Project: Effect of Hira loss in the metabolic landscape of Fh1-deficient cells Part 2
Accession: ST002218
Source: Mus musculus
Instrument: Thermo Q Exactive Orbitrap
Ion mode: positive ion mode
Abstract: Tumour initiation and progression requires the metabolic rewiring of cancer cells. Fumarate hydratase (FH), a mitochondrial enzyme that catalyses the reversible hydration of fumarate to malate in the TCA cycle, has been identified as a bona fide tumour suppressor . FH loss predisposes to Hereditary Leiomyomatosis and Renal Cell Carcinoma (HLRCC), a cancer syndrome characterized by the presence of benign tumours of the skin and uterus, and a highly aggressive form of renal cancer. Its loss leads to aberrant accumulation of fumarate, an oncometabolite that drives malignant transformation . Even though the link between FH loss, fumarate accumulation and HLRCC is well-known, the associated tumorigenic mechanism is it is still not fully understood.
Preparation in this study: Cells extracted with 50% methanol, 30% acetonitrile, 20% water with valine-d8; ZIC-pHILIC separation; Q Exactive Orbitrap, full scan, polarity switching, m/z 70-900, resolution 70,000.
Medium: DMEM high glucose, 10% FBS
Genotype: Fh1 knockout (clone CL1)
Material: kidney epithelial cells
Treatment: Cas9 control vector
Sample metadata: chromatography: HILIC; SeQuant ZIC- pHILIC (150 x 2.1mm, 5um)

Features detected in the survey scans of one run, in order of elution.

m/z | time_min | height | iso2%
143.081 | 6.19 | 1.5e5 | -
452.137 | 6.19 | 1.2e5 | -
224.128 | 6.19 | 1.2e5 | -
118.083 | 6.23 | 3.4e5 | -
118.093 | 6.23 | 1.9e5 | -
170.100 | 6.23 | 1.7e5 | -
246.133 | 6.23 | 1.5e5 | -
212.112 | 6.23 | 1.5e5 | -
472.299 | 6.23 | 1.3e5 | -
98.984 | 6.26 | 5.5e5 | -
244.094 | 6.26 | 4.9e5 | -
171.090 | 6.26 | 2.3e5 | -
212.075 | 6.26 | 1.6e5 | -
404.236 | 6.26 | 1.5e5 | -
174.095 | 6.26 | 1.2e5 | -
170.086 | 6.26 | 1.2e5 | -
364.268 | 6.28 | 5.8e5 | -
88.076 | 6.28 | 4.7e5 | -
508.347 | 6.28 | 1.8e5 | -
109.076 | 6.28 | 1.6e5 | -
125.090 | 6.28 | 1.2e5 | -
381.180 | 6.30 | 3.4e5 | -
454.134 | 6.30 | 1.3e5 | -
157.170 | 6.32 | 2.6e5 | -
212.128 | 6.32 | 1.7e5 | -
212.078 | 6.32 | 1.5e5 | -
122.071 | 6.32 | 1.3e5 | -
160.097 | 6.34 | 2.2e5 | -
101.071 | 6.34 | 1.4e5 | -
657.254 | 6.34 | 1.2e5 | -
125.071 | 6.36 | 1.7e5 | -
192.074 | 6.38 | 4.1e5 | -
116.055 | 6.38 | 1.3e5 | -
98.984 | 6.42 | 5.3e5 | -
371.122 | 6.42 | 1.7e5 | -
427.154 | 6.42 | 1.5e5 | -
115.076 | 6.42 | 1.4e5 | -
131.081 | 6.44 | 8.1e5 | -
141.113 | 6.44 | 5.0e5 | -
163.053 | 6.44 | 4.1e5 | -
